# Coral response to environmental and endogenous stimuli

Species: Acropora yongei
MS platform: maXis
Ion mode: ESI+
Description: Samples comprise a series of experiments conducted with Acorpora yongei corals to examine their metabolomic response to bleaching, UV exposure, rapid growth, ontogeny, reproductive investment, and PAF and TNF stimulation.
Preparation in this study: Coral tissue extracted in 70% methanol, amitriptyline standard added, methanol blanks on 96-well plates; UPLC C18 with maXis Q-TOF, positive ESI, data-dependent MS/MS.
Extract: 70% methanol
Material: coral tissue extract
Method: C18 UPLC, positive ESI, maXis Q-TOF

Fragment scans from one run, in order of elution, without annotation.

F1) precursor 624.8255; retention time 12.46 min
226.949 100
216.923 90
200.952 51
158.963 40
362.925 24
218.923 24
298.909 20
150.935 17
434.902 17
282.903 16
253.141 15
350.941 15
354.889 15
420.889 15
355.185 15
337.194 14
353.073 14
353.271 14
391.171 14
524.865 14
330.887 13
430.932 13
217.122 13
565.407 13
622.412 13
284.915 12
336.928 12
342.890 12

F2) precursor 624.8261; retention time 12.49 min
226.952 100
216.923 96
218.921 68
352.895 37
336.939 26
291.093 23
406.967 22
202.957 21
227.955 20
249.077 20
158.960 19
284.926 19
270.983 18
294.939 18
221.117 17
382.884 17
298.924 16
228.954 16
503.870 15
194.038 15
560.838 15
200.952 15
259.102 14
362.933 14
381.289 14
411.871 13
447.094 13
474.930 13

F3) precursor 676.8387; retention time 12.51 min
336.929 100
226.954 56
404.916 40
472.901 35
200.952 31
158.965 26
270.980 21
540.894 18
265.963 17
243.940 17
402.991 16
623.365 15
447.915 14
674.550 14
338.970 14
266.962 13
334.961 13
430.921 13
402.943 12
650.890 12
405.913 12
567.880 12
320.154 11
401.931 11
294.944 11
323.181 11
583.878 11
673.424 11

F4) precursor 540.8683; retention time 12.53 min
200.954 100
226.952 44
158.966 22
506.321 19
537.798 17
107.962 16
123.048 15
129.990 15
538.846 15
197.974 15
134.999 15
265.970 14
270.979 14
311.180 14
382.884 13
455.172 13
113.063 12
337.083 12
345.932 12
181.089 11
202.994 11
201.955 10
336.926 10
539.303 10
362.921 8
130.112 7
389.262 7
420.854 7

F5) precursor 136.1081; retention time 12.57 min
121.089 100
120.082 61
106.065 30
136.112 27
134.097 25
122.092 14
107.075 7
108.082 4
117.057 4
124.075 4
92.050 4

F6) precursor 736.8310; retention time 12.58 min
226.955 100
430.915 71
158.967 48
362.928 42
566.904 25
564.932 19
242.926 19
634.890 17
598.096 16
175.952 16
189.059 15
259.916 15
294.939 15
604.856 15
464.900 15
447.899 15
227.954 14
441.214 14
648.714 14
733.698 14
465.918 14
733.525 14
533.064 13
702.863 13
366.159 13
396.925 13
448.910 13
432.918 12

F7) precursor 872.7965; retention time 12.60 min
226.958 100
430.918 96
566.877 30
158.963 27
362.919 26
498.877 22
228.959 21
294.942 21
567.895 20
631.872 20
533.921 19
608.857 18
600.875 18
364.924 17
431.919 17
530.855 17
379.926 17
381.292 17
838.826 17
855.857 17
631.067 16
437.174 16
734.034 16
835.060 16
802.658 15
532.882 15
597.850 15
433.330 15

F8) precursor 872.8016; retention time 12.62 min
226.954 100
430.912 45
598.847 31
362.927 27
566.892 27
276.947 22
228.957 21
498.905 21
634.878 20
420.898 20
633.120 20
158.964 19
270.975 18
736.837 18
683.910 17
475.025 16
770.993 16
227.952 16
533.890 16
499.897 15
702.861 15
735.374 15
790.477 15
298.969 15
402.351 15
532.894 15
690.875 15
686.431 14

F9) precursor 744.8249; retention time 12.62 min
226.952 100
404.912 67
472.901 59
540.898 47
294.935 41
473.907 33
469.924 33
200.954 33
336.926 28
498.920 27
405.912 25
362.929 23
384.244 21
265.950 20
610.873 20
325.072 19
582.894 19
227.958 18
583.890 18
678.933 18
158.968 17
197.975 17
700.344 17
381.296 17
709.819 17
269.974 16
475.962 16
677.575 16

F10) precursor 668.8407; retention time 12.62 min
226.953 100
430.917 26
362.928 24
158.962 23
566.891 18
294.937 16
498.910 16
233.134 15
270.978 15
265.970 14
243.947 12
255.949 12
652.480 12
260.947 12
431.931 12
394.893 11
582.881 11
227.958 10
242.933 10
432.931 10
436.885 10
563.211 10
268.935 9
437.185 9
226.836 9
447.902 9
466.906 9
396.880 9

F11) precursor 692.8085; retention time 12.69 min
226.952 100
200.954 32
352.905 26
216.924 22
354.902 19
158.964 18
362.923 17
265.959 17
294.938 15
284.910 14
430.949 12
573.935 11
608.878 11
690.535 10
272.051 10
420.882 10
332.288 10
217.930 9
218.916 9
228.963 9
385.923 9
690.167 9
149.023 9
502.874 9
366.901 9
401.090 8
412.182 8
139.036 8

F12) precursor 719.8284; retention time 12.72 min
226.954 100
430.921 28
378.920 26
216.922 22
362.921 21
242.931 18
324.706 17
269.945 17
446.859 17
598.836 17
390.992 16
383.239 16
200.958 16
268.961 16
367.146 15
379.915 15
265.964 15
237.114 15
310.933 15
375.946 15
658.621 15
311.931 14
228.142 14
428.907 14
243.947 13
158.962 13
422.894 13
569.264 13

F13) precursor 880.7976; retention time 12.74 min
226.954 100
540.898 70
472.906 63
404.913 61
406.959 47
336.926 41
158.966 34
537.904 31
552.369 25
242.924 24
375.942 23
744.861 23
447.922 22
514.885 22
200.956 22
473.922 22
172.116 21
432.930 21
327.006 20
638.858 20
676.887 20
430.921 19
188.026 19
336.795 19
488.845 19
583.521 18
608.900 18
725.838 18

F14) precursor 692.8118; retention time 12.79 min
226.952 100
336.928 31
216.925 31
158.969 24
362.916 21
352.899 20
430.919 20
278.140 16
200.961 15
270.974 15
294.938 14
293.136 13
365.133 13
432.924 13
660.824 13
570.872 12
405.121 12
267.119 12
498.919 12
217.944 12
362.950 12
297.160 11
420.869 11
540.901 11
379.921 11
279.087 11
347.208 11
286.065 11

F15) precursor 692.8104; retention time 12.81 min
420.887 100
226.954 76
362.925 51
430.916 28
352.895 24
158.963 23
488.940 20
566.874 19
608.873 19
540.879 18
677.874 18
354.892 18
284.915 18
498.909 18
511.897 18
459.879 17
472.891 17
265.962 17
294.932 17
270.978 16
433.049 16
434.902 16
542.926 16
418.936 15
237.122 15
421.904 15
676.848 14
266.960 14

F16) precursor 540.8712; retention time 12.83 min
200.954 100
226.955 46
129.984 41
135.003 33
200.983 25
336.923 24
132.988 23
158.965 23
227.964 23
213.007 21
249.147 21
317.208 20
234.071 19
351.218 19
403.206 18
510.287 18
270.980 17
197.972 17
467.258 16
413.193 14
276.285 13
206.156 13
265.967 12
275.234 12
407.232 10
539.257 10
130.924 10
201.032 9

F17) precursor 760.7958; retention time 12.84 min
226.954 100
352.901 44
362.928 38
420.892 25
218.930 21
430.911 19
498.914 19
216.922 19
354.887 17
540.898 16
158.965 16
295.945 13
334.326 12
473.894 12
434.870 11
294.943 11
246.068 11
354.860 11
225.943 11
200.957 10
227.957 10
663.783 10
566.889 10
284.902 10
421.893 10
422.891 10
757.684 10
237.107 9

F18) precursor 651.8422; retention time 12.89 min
226.953 100
200.957 23
243.945 20
176.036 17
90.981 14
242.923 13
174.956 13
265.965 13
583.156 13
330.238 12
227.957 12
362.934 12
394.894 12
622.376 12
472.903 12
295.925 11
400.880 11
159.968 11
350.176 11
498.898 11
291.223 10
310.005 10
430.917 10
336.919 10
226.988 10
242.944 10
312.055 10
540.927 10

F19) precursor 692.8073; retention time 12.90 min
226.955 100
404.914 47
216.925 46
294.936 46
352.900 42
336.922 41
430.924 28
393.299 21
287.068 21
218.915 20
227.959 20
270.973 19
90.979 19
368.896 18
680.779 18
311.037 18
624.813 17
651.015 17
690.555 17
263.165 16
129.988 16
420.917 16
158.970 15
200.953 15
201.049 15
305.958 15
448.899 15
243.939 15

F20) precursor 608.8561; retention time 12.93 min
200.952 100
226.953 27
265.967 15
227.955 14
336.928 13
270.978 13
268.939 12
208.944 11
275.165 11
201.958 11
404.921 9
249.150 9
218.921 9
249.109 9
434.896 9
129.990 8
202.957 8
576.911 8
291.158 8
451.055 8
107.962 8
158.965 8
198.957 7
605.424 7
135.003 7
269.997 7
589.618 7
600.332 7

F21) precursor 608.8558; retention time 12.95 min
200.953 100
226.948 53
336.928 18
129.990 18
158.964 14
197.984 11
311.917 11
378.922 10
173.096 10
605.917 10
195.104 9
251.164 9
447.913 9
577.359 9
420.862 9
479.285 9
276.933 9
455.197 8
266.968 8
227.957 8
239.088 8
201.957 8
265.969 7
381.289 7
556.810 7
442.929 7
175.956 7
538.369 7

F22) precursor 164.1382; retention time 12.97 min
135.105 100
134.098 88
120.081 31
149.121 20
148.115 19
121.086 13
136.105 12
106.064 12
93.069 11
107.068 7
133.087 7
91.053 7
146.095 6
147.100 6
122.092 6
130.062 6
115.052 5
133.070 5
137.118 4

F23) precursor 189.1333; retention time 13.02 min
134.097 100
149.121 47
160.112 26
135.100 16
150.123 16
117.073 15
161.117 14
121.091 14
174.116 13
146.081 12
108.088 11
175.108 11
118.970 11
148.111 11
155.047 11
175.136 9
172.094 9
176.138 9
143.073 9
103.955 9
132.083 9
173.115 8

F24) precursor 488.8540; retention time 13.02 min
158.965 100
226.951 48
216.924 38
218.915 37
90.979 22
216.050 17
230.939 17
162.938 13
352.169 13
263.140 13
279.167 13
270.971 13
148.935 12
486.224 12
217.075 12
447.186 11
486.342 11
219.021 11
232.068 10
283.054 10
366.895 10
200.957 9
346.819 8
406.793 7
284.905 7

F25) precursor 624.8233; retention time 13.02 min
226.954 100
216.922 41
158.965 36
404.913 24
437.188 17
215.065 17
200.957 16
129.982 15
336.926 15
408.887 15
197.978 15
285.013 15
400.177 15
406.962 15
622.795 14
366.916 14
132.992 14
285.927 14
148.962 14
313.183 14
354.893 13
265.953 13
352.903 13
430.911 13
503.078 13
140.955 12
273.062 12
294.938 12

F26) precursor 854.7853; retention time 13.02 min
226.952 100
362.928 67
430.915 46
446.885 40
158.967 36
582.913 35
447.895 30
336.924 27
200.958 26
227.954 24
104.101 21
237.119 20
310.919 20
216.929 19
270.984 19
241.110 18
422.888 18
311.927 18
302.218 18
379.918 18
676.874 17
804.831 17
472.888 17
447.043 17
376.948 16
544.987 16
672.160 16
695.254 16

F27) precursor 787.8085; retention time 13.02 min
226.954 100
362.928 30
430.911 30
158.962 26
460.976 21
472.897 21
676.905 20
446.902 18
540.897 18
227.954 18
579.267 18
515.889 18
396.876 17
242.924 16
200.953 16
216.920 16
580.835 15
404.934 15
447.897 14
444.866 14
379.901 13
463.068 13
244.976 13
311.923 13
718.860 13
494.920 13
608.879 12
774.803 12

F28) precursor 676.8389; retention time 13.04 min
336.930 100
226.954 92
200.954 61
404.916 49
474.931 42
362.929 35
472.906 33
474.959 26
135.006 24
158.965 24
265.964 24
540.880 24
378.907 20
566.877 20
650.879 18
405.927 16
270.980 15
502.866 15
556.859 15
673.919 15
636.883 14
498.897 14
608.886 14
426.960 14
363.164 13
334.745 13
405.989 13
473.898 13

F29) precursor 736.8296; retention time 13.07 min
226.955 100
430.913 54
362.929 51
294.936 41
158.965 28
434.891 21
566.883 16
702.883 16
498.902 15
394.895 15
378.184 14
636.893 13
197.979 12
733.332 12
352.907 12
404.266 12
462.869 11
568.861 11
695.840 11
229.744 11
310.927 11
734.588 11
572.860 11
734.453 11
336.952 11
499.921 11
703.874 11
530.861 10

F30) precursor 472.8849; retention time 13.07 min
200.955 100
226.959 32
158.967 28
412.309 19
90.977 17
268.939 14
129.988 14
228.957 14
193.084 14
378.939 14
470.280 14
194.114 13
243.944 13
135.007 12
229.771 12
311.001 11
339.947 11
471.337 11
174.947 10
202.057 9
268.965 7
227.856 6
366.045 6
469.883 4

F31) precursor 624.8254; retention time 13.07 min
226.953 100
216.923 77
158.966 42
200.955 35
434.898 23
336.925 18
218.923 17
404.911 17
352.902 15
422.895 12
230.940 12
273.162 12
108.957 12
340.898 11
287.212 11
406.193 11
276.941 11
327.146 11
227.956 11
408.897 11
430.921 11
540.904 11
172.006 10
336.977 10
428.895 10
175.957 10
328.894 10
362.937 10

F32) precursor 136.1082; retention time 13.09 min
121.089 100
120.082 74
106.067 35
134.098 23
118.065 15
122.095 13
132.081 9
93.070 9
91.055 8
105.061 7
107.072 6
93.056 6
119.074 5
92.051 5
121.122 5
104.061 5
122.907 4
108.080 4
103.055 4
94.065 4

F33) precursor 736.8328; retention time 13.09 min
226.953 100
566.891 45
430.918 42
362.928 40
158.965 24
498.902 23
702.866 23
294.939 22
634.876 19
227.954 14
514.896 13
463.185 9
669.456 9
381.343 9
427.996 9
140.960 9
703.856 9
460.930 8
433.912 8
437.218 8
420.923 8
432.901 8
650.879 8
200.952 8
283.259 8
431.907 8
530.855 7
598.833 7

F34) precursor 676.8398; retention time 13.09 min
336.927 100
404.916 51
226.954 46
472.903 35
200.953 32
498.905 28
158.961 20
447.902 18
362.937 15
401.936 14
337.932 14
270.975 12
582.879 11
430.914 11
338.941 11
660.664 11
650.846 10
541.885 9
675.303 9
129.985 9
201.952 9
461.285 8
135.004 8
228.948 8
306.218 8
446.910 8
174.936 8
268.948 8

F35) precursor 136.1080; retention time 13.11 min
121.089 100
120.081 52
106.065 41
136.112 26
105.060 16
134.098 12
91.055 8
122.090 7
118.061 6
107.073 5
108.078 5
95.075 5
119.094 4
94.070 4
119.071 4

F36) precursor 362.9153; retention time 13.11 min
158.965 100
226.951 28
90.978 24
240.060 20
230.063 19
232.058 10
305.167 8
226.910 7
232.096 7
159.977 7
242.067 7
227.928 7
148.108 6
241.058 6
209.072 6
231.063 6
240.095 5
344.241 5
149.115 4
161.087 4
295.253 4

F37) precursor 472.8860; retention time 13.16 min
200.952 100
158.966 20
226.955 18
197.980 11
305.169 11
242.952 10
136.011 10
471.365 10
162.943 10
201.075 9
203.070 9
135.005 9
174.957 8
471.309 8
195.112 8
312.873 8
316.201 8
340.902 7
402.194 7
251.116 7
140.964 7
200.985 7
200.866 7
201.957 7
402.269 6
269.123 6
447.290 6
174.938 6

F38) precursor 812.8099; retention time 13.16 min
226.951 100
336.923 94
404.914 64
472.902 62
200.954 35
430.914 32
362.927 25
158.964 25
337.931 23
430.955 16
540.884 16
294.933 15
108.948 14
431.927 14
289.925 14
608.870 14
226.919 13
446.890 13
609.875 13
295.935 13
406.962 13
515.870 12
810.746 12
150.127 11
226.862 11
655.852 11
201.957 10
514.881 10

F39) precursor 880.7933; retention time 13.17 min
472.902 100
226.951 87
404.916 69
540.887 53
336.927 39
608.866 34
582.881 26
362.925 26
430.913 22
158.965 22
423.871 21
200.954 19
446.911 19
498.888 16
408.935 16
566.884 16
569.907 15
610.885 15
159.969 15
242.927 15
635.875 14
294.938 14
416.877 13
242.955 13
770.884 13
337.929 12
446.882 12
866.767 12

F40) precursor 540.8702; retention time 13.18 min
200.953 100
226.950 22
158.962 18
202.951 10
475.329 8
242.921 7
48.064 7
335.173 6
416.905 6
240.910 6
410.893 6
237.137 6
400.858 6
446.886 6
260.894 6
175.956 5
283.085 5
198.925 5
470.856 5
135.001 5
242.947 5
308.928 5
204.954 5
418.870 5
362.931 5
378.936 5
106.951 4
201.951 4

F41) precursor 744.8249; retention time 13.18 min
336.929 100
200.952 82
404.914 78
226.953 37
158.967 25
472.898 21
430.913 15
362.930 15
337.934 15
446.890 14
442.873 13
444.865 10
487.874 10
515.891 10
498.901 9
201.960 9
270.971 9
634.902 9
329.156 9
378.907 9
393.201 9
174.944 9
451.932 9
742.653 9
202.959 8
280.891 8
404.820 8
448.904 8

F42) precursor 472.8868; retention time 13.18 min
200.953 100
226.949 59
158.965 31
174.952 31
90.982 25
220.942 23
201.962 22
204.952 20
232.918 20
141.973 19
241.905 19
304.902 19
128.043 18
378.907 18
450.119 18
128.952 17
135.001 16
265.956 16
292.901 15
310.133 15
202.954 15
246.889 14
270.977 14
417.808 14
272.894 13
452.842 13
200.988 13
313.073 11

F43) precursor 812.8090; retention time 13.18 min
226.953 100
472.895 82
608.876 47
158.964 44
540.888 41
676.879 27
430.917 26
404.915 25
362.927 22
677.860 17
336.925 17
495.473 16
473.899 16
652.873 15
288.930 14
622.839 14
527.242 13
474.885 12
790.827 12
542.924 12
447.901 12
650.867 12
294.943 11
498.904 11
405.930 11
470.959 11
544.909 11
702.838 11

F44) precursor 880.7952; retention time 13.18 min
226.953 100
362.931 56
404.916 53
472.899 46
158.965 36
336.929 31
430.914 30
242.921 29
431.919 25
540.889 24
500.919 17
740.924 16
541.869 15
294.927 15
235.128 14
473.888 13
200.948 13
446.885 13
476.890 13
806.457 13
652.852 12
780.819 12
542.921 12
768.820 12
554.862 11
703.838 11
835.353 11
90.973 11

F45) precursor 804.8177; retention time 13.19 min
226.950 100
362.926 63
430.911 54
702.858 28
530.858 19
534.879 19
158.961 18
634.878 16
426.912 15
667.840 15
498.918 15
630.866 15
407.343 14
768.798 14
499.904 13
737.872 13
213.952 13
227.960 13
801.756 13
392.897 13
466.889 13
472.900 12
541.262 12
216.922 12
336.917 12
432.933 12
242.921 11
294.937 11

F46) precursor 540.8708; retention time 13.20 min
200.955 100
226.951 45
158.967 25
220.934 12
304.917 10
201.960 10
310.929 9
508.338 8
292.919 8
336.938 8
265.937 7
378.925 7
174.950 6
279.167 6
135.001 6
195.079 6
260.886 6
227.958 6
265.960 6
272.918 6
106.955 5
181.086 5
382.331 5
313.022 5
334.912 5
456.880 5
475.333 5
181.056 5

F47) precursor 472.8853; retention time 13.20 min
200.952 100
158.967 28
242.922 17
242.946 15
334.912 14
471.302 13
246.949 12
226.955 12
403.178 11
301.113 11
398.846 10
135.004 10
174.947 10
220.940 10
351.125 9
201.969 9
310.935 9
411.237 9
169.056 9
142.935 9
198.959 9
292.902 9
378.849 8
378.934 8
287.083 8
266.911 8
414.886 8
449.260 8

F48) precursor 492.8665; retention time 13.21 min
220.936 100
158.966 21
288.921 17
226.952 17
289.919 17
221.938 16
350.896 15
491.214 14
288.978 13
237.110 13
174.952 12
423.270 12
150.975 12
288.150 12
345.187 11
354.815 11
312.920 11
460.879 11
90.975 10
389.242 10
271.893 10
408.824 10
317.793 10
192.183 10
216.930 9
313.867 9
330.024 9
458.848 9

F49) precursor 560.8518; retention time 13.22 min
288.924 100
220.936 63
226.953 20
222.940 12
218.968 10
346.872 10
417.997 9
278.905 9
300.913 8
224.930 8
362.936 7
425.870 7
512.857 7
298.914 7
336.921 7
394.284 7
158.963 7
213.920 7
226.988 7
238.946 7
354.891 7
304.924 6
140.955 6
174.947 6
200.951 6
289.904 6
330.903 6
423.143 6

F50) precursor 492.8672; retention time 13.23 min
220.938 100
288.924 59
158.963 24
226.953 19
472.275 17
491.306 16
289.928 15
350.908 15
366.894 15
382.300 15
210.927 14
242.935 14
356.854 14
416.874 14
212.906 14
174.950 13
238.943 13
318.816 13
368.802 12
491.236 12
356.925 11
444.862 11
394.857 11
90.976 11
268.889 11
279.114 11
310.124 10
222.950 10

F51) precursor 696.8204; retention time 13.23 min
288.924 100
226.956 35
158.962 20
289.933 19
220.933 16
440.888 16
67.085 15
228.954 14
487.876 14
356.914 14
424.904 13
424.975 13
286.915 13
344.918 13
334.883 13
242.929 12
338.121 12
469.201 12
556.853 12
311.710 12
530.828 12
688.873 12
216.928 11
290.927 11
492.891 11
362.930 11
378.849 11
637.816 11
